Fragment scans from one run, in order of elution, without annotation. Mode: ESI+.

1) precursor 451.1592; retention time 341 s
strong (>30%): 105.070 109.065 119.086 137.060 157.101 173.096 189.091 211.113 253.122 267.138 281.117 283.132 299.127 313.143 327.122 327.160 341.138 355.118 355.154 373.123 373.169 387.187 401.163 415.178 419.183 433.146 433.196 447.348

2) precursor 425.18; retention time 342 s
strong (>30%): 283.133 329.138 425.184
medium (5-30%): 157.101 173.096 185.096 199.112 215.107 227.107 241.122 255.103 255.138 257.117 269.118 287.127 297.111 301.107 301.143 315.123 333.134 343.155 347.150 357.133 361.167 375.147 389.160 393.154 407.173

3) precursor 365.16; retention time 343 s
strong (>30%): 287.128 301.143 347.150 365.159
medium (5-30%): 107.085 145.101 157.102 171.117 173.096 185.096 199.112 213.092 213.128 217.122 227.106 241.123 245.117 255.138 259.132 269.117 273.115 273.147 283.133 315.123 319.154 329.138 333.136 347.186

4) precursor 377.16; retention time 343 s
strong (>30%): 159.117
medium (5-30%): 117.070 155.034 359.149 377.159
weak (<5%): 85.028 91.054 95.013 105.070 111.044 127.039 131.086 147.081 211.112 225.129 239.107 253.123 257.117 267.139 271.133 281.117 285.149 299.128 313.143 317.141 331.155 341.136 359.187

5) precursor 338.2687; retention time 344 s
strong (>30%): 306.242 338.269
medium (5-30%): 260.237 278.248 288.232 321.169
weak (<5%): 265.107 303.159 320.150 321.133

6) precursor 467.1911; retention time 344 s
strong (>30%): 467.191
medium (5-30%): 95.049 107.086 109.065 119.086 123.080 135.080 151.076 159.080 161.096 199.111 201.091 241.122 269.117 279.138 283.132 297.148 311.127 325.142 329.139 353.138 371.151 389.162 417.160 431.169 435.167 447.347 449.185

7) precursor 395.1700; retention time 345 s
strong (>30%): 155.034 159.117 177.128 377.160 395.169
medium (5-30%): 117.070 119.086 173.096 211.112 215.107 225.128 229.123 239.107 243.138 257.117 271.133 285.112 285.144 289.143 299.127 303.158 313.143 317.139 331.154 345.135 349.166 359.149 363.145

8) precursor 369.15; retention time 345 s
strong (>30%): 231.101 245.117 273.112 291.123 369.152
medium (5-30%): 119.085 145.101 157.101 161.096 171.116 173.096 185.096 189.091 203.107 213.091 217.087 217.122 227.108 259.134 287.127 301.107 305.138 319.118 323.150 333.138 333.164 337.127 351.141

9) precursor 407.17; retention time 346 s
strong (>30%): 407.169
medium (5-30%): 157.101 173.096 211.112 215.107 227.108 237.129 241.122 255.138 265.122 269.117 269.152 283.133 287.128 297.149 301.144 311.127 315.124 315.155 325.143 329.139 343.155 347.150 361.167 371.149 375.146 389.159 389.209

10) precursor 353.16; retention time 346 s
strong (>30%): 335.148 353.158
medium (5-30%): 119.086 157.101 159.117 161.096 171.117 173.096 175.112 187.112 201.091 215.107 229.123 233.117 243.102 243.139 247.133 257.117 261.112 261.148 271.132 275.127 289.143 293.138 303.122 307.154 317.138 321.135

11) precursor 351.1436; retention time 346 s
strong (>30%): 351.142
medium (5-30%): 143.086 145.101 157.102 171.117 185.096 187.112 199.112 203.107 213.092 217.122 227.107 231.102 231.138 241.122 245.117 255.101 259.133 273.114 273.146 287.128 287.164 305.138 315.121 315.158 319.118 333.133 333.170

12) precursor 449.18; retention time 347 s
strong (>30%): 95.049 95.086 107.086 109.065 121.101 123.080 135.081 199.112 201.091 211.112 215.107 223.112 265.122 279.137 293.117 311.164 325.145 339.159 353.137 357.132 367.154 371.151 385.164 399.149 413.162 417.153 431.169 447.346

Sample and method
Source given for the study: environmental samples
Acquired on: Q Exactive
Preparation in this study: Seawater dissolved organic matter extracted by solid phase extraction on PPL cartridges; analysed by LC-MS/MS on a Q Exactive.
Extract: PPL solid phase extraction
Material: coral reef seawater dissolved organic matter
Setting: coral reef
Study: Coral Reef DOM - HRAMP
MassIVE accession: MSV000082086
